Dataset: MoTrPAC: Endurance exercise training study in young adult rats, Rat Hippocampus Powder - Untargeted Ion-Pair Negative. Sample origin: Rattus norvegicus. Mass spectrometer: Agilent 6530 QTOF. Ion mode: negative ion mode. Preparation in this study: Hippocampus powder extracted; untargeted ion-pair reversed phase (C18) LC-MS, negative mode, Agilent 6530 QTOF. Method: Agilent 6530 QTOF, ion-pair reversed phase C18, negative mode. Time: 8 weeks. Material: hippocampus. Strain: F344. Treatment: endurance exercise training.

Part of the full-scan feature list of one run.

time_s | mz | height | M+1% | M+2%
87 | 1112.266 | 2.1e3 | 35 | -
87 | 1181.223 | 2.1e3 | - | -
87 | 242.081 | 1.8e3 | - | -
87 | 1056.172 | 1.8e3 | - | -
87 | 830.227 | 1.7e3 | - | -
87 | 1082.252 | 1.5e3 | - | -
87 | 1062.186 | 1.4e3 | - | -
87 | 1155.147 | 1.3e3 | - | -
87 | 921.171 | 1.3e3 | - | -
87 | 1020.139 | 1.2e3 | - | -
87 | 1098.218 | 1.1e3 | - | -
87 | 937.138 | 1.1e3 | - | -
87 | 1014.128 | 1.1e3 | - | -
87 | 502.051 | 9.9e2 | - | -
87 | 1036.107 | 9.4e2 | - | -
87 | 1161.159 | 8.8e2 | - | -
88 | 116.072 | 1.3e3 | - | -
88 | 1177.123 | 1.1e3 | 52 | -
88 | 142.999 | 1.1e3 | - | -
88 | 222.014 | 9.6e2 | - | -
89 | 951.182 | 3.1e3 | - | -
89 | 314.029 | 3.1e3 | - | -
89 | 810.166 | 2.5e3 | 23 | -
89 | 971.248 | 1.9e3 | 40 | -
89 | 806.070 | 1.6e3 | - | -
89 | 665.052 | 1.0e3 | - | -
89 | 993.233 | 1.0e3 | - | -
89 | 173.010 | 9.5e2 | - | -
90 | 627.098 | 4.0e3 | 20 | -
90 | 784.088 | 3.2e3 | - | -
90 | 643.070 | 2.4e3 | - | -
90 | 506.144 | 1.9e3 | - | -
90 | 1130.151 | 1.7e3 | - | -
90 | 1114.184 | 1.5e3 | - | -
90 | 1106.076 | 1.4e3 | - | -
90 | 826.136 | 1.3e3 | - | -
90 | 648.167 | 1.1e3 | - | -
90 | 1009.202 | 9.6e2 | - | -
90 | 973.159 | 9.2e2 | - | -
90 | 1172.195 | 9.1e2 | - | -
91 | 1092.202 | 3.8e3 | 30 | -
91 | 925.106 | 3.2e3 | 32 | -
91 | 1108.170 | 1.9e3 | - | -
91 | 965.059 | 1.3e3 | 44 | -
91 | 943.073 | 1.1e3 | - | -
91 | 562.073 | 1.0e3 | - | -
91 | 963.058 | 9.7e2 | - | -
91 | 1134.246 | 9.2e2 | - | -
91 | 1148.125 | 9.1e2 | - | -
92 | 1169.191 | 4.0e3 | - | -
92 | 585.051 | 3.5e3 | - | -
92 | 1066.124 | 3.4e3 | - | -
92 | 1072.137 | 2.4e3 | 38 | -
92 | 947.087 | 2.2e3 | 34 | -
92 | 967.153 | 1.7e3 | 65 | -
92 | 486.080 | 1.6e3 | - | -
92 | 901.025 | 1.5e3 | - | -
92 | 1110.086 | 1.3e3 | 42 | -
92 | 607.120 | 1.2e3 | - | -
92 | 989.135 | 1.2e3 | - | -
92 | 273.968 | 1.1e3 | - | -
92 | 1086.012 | 1.0e3 | - | -
92 | 952.184 | 9.9e2 | - | -
92 | 1104.074 | 9.5e2 | - | -
93 | 746.135 | 3.7e3 | 32 | -
93 | 174.041 | 2.4e3 | - | -
93 | 1171.109 | 2.3e3 | - | -
93 | 931.118 | 2.0e3 | 35 | -
93 | 282.033 | 1.4e3 | - | -
93 | 965.998 | 1.1e3 | - | -
93 | 824.039 | 1.0e3 | - | -
93 | 669.145 | 9.6e2 | - | -
94 | 1127.143 | 3.3e3 | 31 | -
94 | 883.058 | 2.7e3 | 28 | -
94 | 1024.076 | 2.5e3 | 33 | -
94 | 1088.106 | 2.4e3 | - | -
94 | 790.098 | 1.7e3 | - | -
94 | 318.987 | 1.6e3 | - | -
94 | 1084.091 | 1.5e3 | - | -
94 | 1126.055 | 1.4e3 | - | -
94 | 1064.027 | 1.3e3 | - | -
94 | 1193.089 | 1.3e3 | - | -
94 | 802.057 | 1.2e3 | - | -
94 | 1107.995 | 1.1e3 | - | -
94 | 1126.138 | 1.0e3 | - | -
95 | 867.089 | 4.0e3 | - | -
95 | 1149.127 | 3.9e3 | 28 | 18
95 | 601.021 | 3.0e3 | 23 | -
95 | 623.001 | 2.3e3 | - | -
95 | 905.042 | 2.2e3 | - | -
95 | 1067.125 | 1.4e3 | 73 | -
95 | 1042.046 | 1.3e3 | - | -
95 | 944.995 | 1.0e3 | - | -
95 | 921.011 | 9.2e2 | - | -
96 | 1008.107 | 3.9e3 | 24 | -
96 | 1187.076 | 3.3e3 | 26 | -
96 | 239.937 | 3.0e3 | - | -
96 | 742.040 | 2.9e3 | - | -
96 | 1165.096 | 2.4e3 | 47 | 26
96 | 1030.090 | 2.1e3 | - | -
96 | 760.009 | 1.0e3 | - | -
96 | 705.090 | 9.4e2 | - | -
97 | 1046.059 | 2.5e3 | 32 | 31
97 | 764.022 | 2.4e3 | - | -
97 | 748.051 | 2.2e3 | - | -
97 | 1062.025 | 1.3e3 | - | -
97 | 477.970 | 1.3e3 | - | -
97 | 629.015 | 1.2e3 | - | -
97 | 1128.062 | 1.2e3 | - | -
97 | 1052.071 | 1.2e3 | - | -
97 | 640.971 | 1.1e3 | - | -
97 | 649.079 | 9.2e2 | - | -
98 | 889.070 | 2.1e3 | 33 | -
98 | 383.096 | 1.8e3 | - | -
98 | 770.033 | 1.3e3 | - | -
98 | 1084.005 | 1.2e3 | 41 | -
98 | 1094.119 | 1.1e3 | - | -
98 | 942.994 | 1.1e3 | - | -
98 | 828.052 | 1.1e3 | - | -
98 | 781.990 | 1.0e3 | - | -
99 | 607.033 | 2.2e3 | - | -
99 | 1068.042 | 1.6e3 | - | -
99 | 911.054 | 1.3e3 | - | -
99 | 481.988 | 1.2e3 | - | -
99 | 923.008 | 1.2e3 | - | -
99 | 1101.980 | 1.1e3 | - | -
99 | 1041.042 | 1.0e3 | - | -
99 | 779.993 | 1.0e3 | - | -
99 | 803.972 | 9.8e2 | - | -
99 | 644.982 | 9.5e2 | - | -
100 | 927.022 | 1.7e3 | - | -
100 | 969.069 | 1.6e3 | - | -
100 | 466.014 | 1.6e3 | - | -
100 | 1090.019 | 1.5e3 | 42 | -
100 | 949.005 | 1.1e3 | - | -
100 | 812.079 | 9.9e2 | - | -
100 | 222.016 | 9.1e2 | - | -
101 | 786.002 | 1.6e3 | - | -
101 | 1166.002 | 1.3e3 | - | -
102 | 823.955 | 9.1e2 | - | -
103 | 243.062 | 1.6e3 | - | -
104 | 148.044 | 1.9e3 | - | -
104 | 1033.987 | 1.2e3 | - | -
104 | 194.906 | 9.4e2 | - | -
104 | 957.965 | 9.4e2 | - | -
105 | 111.021 | 1.5e3 | - | -
106 | 375.137 | 1.3e3 | - | -
106 | 563.996 | 1.0e3 | - | -
106 | 476.060 | 9.8e2 | - | -
107 | 319.077 | 1.9e3 | - | -
107 | 470.039 | 1.5e3 | - | -
107 | 491.015 | 1.4e3 | - | -
107 | 573.022 | 1.1e3 | - | -
108 | 388.037 | 1.7e3 | - | -
108 | 570.017 | 1.2e3 | - | -
108 | 488.012 | 1.1e3 | - | -
108 | 392.970 | 9.6e2 | - | -
109 | 230.047 | 3.1e3 | - | -
109 | 559.070 | 1.3e3 | - | -
109 | 61.989 | 1.3e3 | - | -
109 | 233.021 | 1.2e3 | - | -
109 | 483.990 | 9.2e2 | - | -
110 | 394.053 | 9.6e2 | - | -
110 | 577.946 | 9.5e2 | - | -
111 | 645.996 | 9.5e2 | - | -
112 | 141.017 | 2.2e3 | - | -
112 | 478.983 | 1.0e3 | - | -
112 | 565.995 | 1.0e3 | - | -
112 | 761.953 | 9.0e2 | - | -
113 | 143.992 | 1.4e3 | - | -
113 | 222.081 | 1.3e3 | - | -
115 | 574.950 | 1.2e3 | - | -
115 | 398.982 | 1.1e3 | - | -
115 | 738.953 | 8.9e2 | - | -
116 | 654.959 | 1.2e3 | - | -
117 | 592.939 | 1.1e3 | - | -
117 | 146.966 | 9.4e2 | - | -
118 | 498.979 | 1.1e3 | - | -
118 | 836.922 | 1.1e3 | - | -
118 | 374.991 | 9.6e2 | - | -
118 | 632.951 | 9.2e2 | - | -
118 | 472.988 | 8.9e2 | - | -
119 | 293.052 | 1.9e3 | - | -
119 | 480.987 | 1.9e3 | - | -
119 | 539.000 | 1.6e3 | - | -
119 | 234.974 | 1.3e3 | - | -
119 | 1051.951 | 1.2e3 | - | -
120 | 479.007 | 2.0e3 | - | -
120 | 490.964 | 1.6e3 | - | -
120 | 234.956 | 1.5e3 | - | -
120 | 638.974 | 1.4e3 | - | -
120 | 662.984 | 1.4e3 | - | -
120 | 678.956 | 1.0e3 | - | -
120 | 220.009 | 1.0e3 | - | -
120 | 596.971 | 9.8e2 | - | -
120 | 250.972 | 9.5e2 | - | -
121 | 135.032 | 4.1e3 | - | -
121 | 414.979 | 1.6e3 | - | -
121 | 572.973 | 1.5e3 | - | -
121 | 321.018 | 1.0e3 | - | -
121 | 375.020 | 9.8e2 | - | -
121 | 558.971 | 9.3e2 | - | -
122 | 397.007 | 2.6e3 | - | -
122 | 496.978 | 1.5e3 | - | -
122 | 674.947 | 1.2e3 | - | -
123 | 556.972 | 2.2e3 | - | -
123 | 463.013 | 1.8e3 | - | -
123 | 381.010 | 1.4e3 | - | -
123 | 299.006 | 1.1e3 | - | -
124 | 457.000 | 1.5e3 | - | -
124 | 720.979 | 1.1e3 | - | -
124 | 703.004 | 9.5e2 | - | -
125 | 474.969 | 1.7e3 | - | -
125 | 562.988 | 1.2e3 | - | -
128 | 459.115 | 1.2e3 | - | -
128 | 59.015 | 1.1e3 | - | -
128 | 146.967 | 9.1e2 | - | -
129 | 180.067 | 3.7e3 | - | -
130 | 409.129 | 1.9e3 | - | -
130 | 568.223 | 1.6e3 | - | -
130 | 415.149 | 1.4e3 | - | -
131 | 562.205 | 1.3e3 | - | -
131 | 1062.021 | 9.8e2 | - | -
131 | 549.046 | 9.6e2 | - | -
132 | 491.134 | 2.2e3 | 44 | -
132 | 333.143 | 2.0e3 | - | -
132 | 486.222 | 1.6e3 | - | -
132 | 250.952 | 1.5e3 | - | -
132 | 497.152 | 1.4e3 | - | -
132 | 236.004 | 1.3e3 | - | -
132 | 513.115 | 1.1e3 | - | -
132 | 580.164 | 9.0e2 | - | -
133 | 325.042 | 1.2e3 | - | -
133 | 612.192 | 1.1e3 | - | -
133 | 965.998 | 9.9e2 | - | -
134 | 540.111 | 1.0e3 | - | -
134 | 618.211 | 9.1e2 | - | -
135 | 420.057 | 1.6e3 | - | -
135 | 376.098 | 1.2e3 | - | -
135 | 710.047 | 1.2e3 | - | -
136 | 554.053 | 1.3e3 | - | -
136 | 458.102 | 1.2e3 | - | -
137 | 552.058 | 1.6e3 | - | -
137 | 474.970 | 1.3e3 | - | -
137 | 539.000 | 1.1e3 | - | -
137 | 625.128 | 1.0e3 | - | -
137 | 143.992 | 9.7e2 | - | -
137 | 692.075 | 9.7e2 | - | -
138 | 534.086 | 2.2e3 | - | -
138 | 605.159 | 1.7e3 | - | -
138 | 610.070 | 1.6e3 | - | -
138 | 546.041 | 1.5e3 | - | -
138 | 616.087 | 1.3e3 | - | -
139 | 611.175 | 1.6e3 | - | -
139 | 528.068 | 1.3e3 | - | -
139 | 114.935 | 9.2e2 | - | -
140 | 529.175 | 2.4e3 | - | -
140 | 681.138 | 1.9e3 | - | -
140 | 699.115 | 1.4e3 | - | -
140 | 465.145 | 1.2e3 | - | -
140 | 152.031 | 1.1e3 | - | -
140 | 288.078 | 1.0e3 | - | -
140 | 621.130 | 9.9e2 | - | -
140 | 539.128 | 8.9e2 | - | -
141 | 625.200 | 3.5e3 | 31 | -
141 | 512.226 | 3.0e3 | 27 | -
141 | 594.229 | 2.8e3 | - | -
141 | 447.172 | 2.5e3 | - | -
141 | 600.248 | 2.0e3 | - | -
141 | 541.130 | 1.9e3 | - | -
141 | 424.136 | 1.7e3 | - | -
141 | 676.233 | 1.6e3 | - | -
141 | 377.123 | 1.3e3 | - | -
141 | 670.212 | 1.3e3 | - | -
141 | 665.156 | 1.2e3 | - | -
141 | 758.236 | 1.1e3 | - | -
141 | 523.055 | 1.1e3 | - | -
141 | 682.255 | 1.1e3 | - | -
141 | 200.057 | 1.1e3 | - | -
141 | 776.204 | 1.0e3 | - | -
141 | 677.342 | 1.0e3 | - | -
141 | 644.180 | 9.8e2 | - | -
141 | 479.145 | 9.7e2 | - | -
141 | 547.148 | 9.2e2 | - | -
142 | 631.220 | 3.3e3 | 31 | -
142 | 365.168 | 3.2e3 | - | -
142 | 430.223 | 3.1e3 | - | -
142 | 523.156 | 3.0e3 | - | -
142 | 441.153 | 2.9e3 | 27 | -
142 | 702.294 | 2.5e3 | - | -
142 | 289.184 | 2.4e3 | - | -
142 | 555.235 | 2.4e3 | - | -
142 | 536.219 | 2.2e3 | - | -
142 | 117.929 | 2.1e3 | - | -
142 | 589.319 | 2.0e3 | - | -
142 | 720.264 | 1.9e3 | - | -
142 | 612.201 | 1.9e3 | - | -
142 | 459.124 | 1.9e3 | - | -
142 | 530.198 | 1.9e3 | - | -
142 | 714.245 | 1.8e3 | - | -
142 | 796.248 | 1.7e3 | - | -
142 | 524.264 | 1.7e3 | - | -
142 | 595.339 | 1.7e3 | - | -
142 | 665.301 | 1.6e3 | - | -
142 | 215.065 | 1.6e3 | - | -
142 | 778.280 | 1.6e3 | - | -
142 | 649.193 | 1.6e3 | - | -
142 | 563.169 | 1.5e3 | - | -
142 | 617.109 | 1.5e3 | - | -
142 | 132.925 | 1.5e3 | - | -
142 | 701.091 | 1.4e3 | - | -
142 | 694.203 | 1.4e3 | - | -
142 | 718.257 | 1.3e3 | - | -
142 | 591.116 | 1.3e3 | - | -
142 | 637.239 | 1.3e3 | - | -
142 | 559.161 | 1.1e3 | - | -
142 | 484.164 | 1.1e3 | - | -
142 | 707.122 | 9.7e2 | - | -
142 | 574.094 | 9.7e2 | - | -
142 | 606.182 | 9.6e2 | - | -
142 | 423.081 | 9.3e2 | - | -
142 | 492.093 | 9.1e2 | - | -
142 | 717.083 | 9.1e2 | - | -
143 | 359.150 | 3.4e3 | - | -
143 | 518.246 | 3.3e3 | - | -
143 | 696.274 | 2.2e3 | 51 | -
143 | 567.190 | 2.1e3 | - | -
143 | 110.025 | 1.9e3 | - | -
143 | 671.323 | 1.9e3 | - | -
143 | 442.262 | 1.9e3 | - | -
143 | 490.098 | 1.8e3 | - | -
143 | 558.162 | 1.7e3 | - | -
143 | 583.299 | 1.7e3 | - | -
143 | 725.182 | 1.3e3 | - | -
143 | 412.112 | 1.3e3 | - | -
143 | 645.171 | 1.3e3 | - | -
143 | 781.119 | 1.3e3 | - | -
143 | 687.161 | 1.3e3 | - | -
143 | 659.140 | 1.2e3 | - | -
143 | 564.185 | 1.2e3 | - | -
143 | 703.130 | 1.1e3 | - | -
143 | 668.209 | 9.1e2 | - | -
144 | 430.078 | 2.7e3 | 30 | 42
144 | 130.088 | 2.2e3 | - | -
144 | 647.184 | 2.0e3 | - | -
144 | 643.173 | 1.9e3 | - | -
144 | 576.156 | 1.4e3 | - | -
144 | 653.202 | 1.4e3 | - | -
144 | 514.076 | 1.3e3 | - | -
144 | 569.090 | 1.3e3 | - | -
144 | 708.311 | 1.2e3 | - | -
144 | 543.125 | 1.2e3 | - | -
144 | 705.131 | 1.2e3 | - | -
144 | 729.182 | 1.1e3 | - | -
144 | 831.218 | 1.1e3 | - | -
144 | 625.134 | 1.0e3 | - | -
144 | 716.244 | 9.6e2 | - | -
144 | 1041.040 | 9.5e2 | - | -
144 | 436.097 | 9.1e2 | - | -
145 | 561.170 | 3.5e3 | 34 | -
145 | 402.159 | 3.3e3 | - | -
145 | 576.111 | 2.3e3 | 47 | -
145 | 452.083 | 2.2e3 | - | -
145 | 212.090 | 1.9e3 | - | -
145 | 541.125 | 1.8e3 | - | -
145 | 99.926 | 1.8e3 | - | -
145 | 543.198 | 1.7e3 | - | -
145 | 623.131 | 1.7e3 | - | -
145 | 536.056 | 1.5e3 | - | -
145 | 446.066 | 1.3e3 | - | -
145 | 470.055 | 1.3e3 | - | -
145 | 827.219 | 1.2e3 | - | -
145 | 674.131 | 1.1e3 | - | -
145 | 599.140 | 1.0e3 | - | -
145 | 611.174 | 1.0e3 | - | -
145 | 698.101 | 9.7e2 | - | -
145 | 683.125 | 9.7e2 | - | -
146 | 130.945 | 3.3e3 | - | -
146 | 360.999 | 2.6e3 | - | -
146 | 512.080 | 2.4e3 | - | -
146 | 325.065 | 2.1e3 | - | -
146 | 494.106 | 2.0e3 | - | -
146 | 560.146 | 1.8e3 | - | -
146 | 588.064 | 1.6e3 | - | -
146 | 713.222 | 1.2e3 | - | -
146 | 612.040 | 1.2e3 | - | -
146 | 807.180 | 1.2e3 | - | -
146 | 696.126 | 1.2e3 | - | -
146 | 656.175 | 1.2e3 | - | -
146 | 347.047 | 1.1e3 | - | -
146 | 652.092 | 9.7e2 | - | -
147 | 554.128 | 3.2e3 | - | -
147 | 472.125 | 2.7e3 | - | -
147 | 543.050 | 2.5e3 | - | -
147 | 401.052 | 2.3e3 | - | -
147 | 540.043 | 1.9e3 | - | -
147 | 500.123 | 1.5e3 | - | -
147 | 545.043 | 1.3e3 | - | -
147 | 594.083 | 1.2e3 | - | -
147 | 585.101 | 1.2e3 | - | -
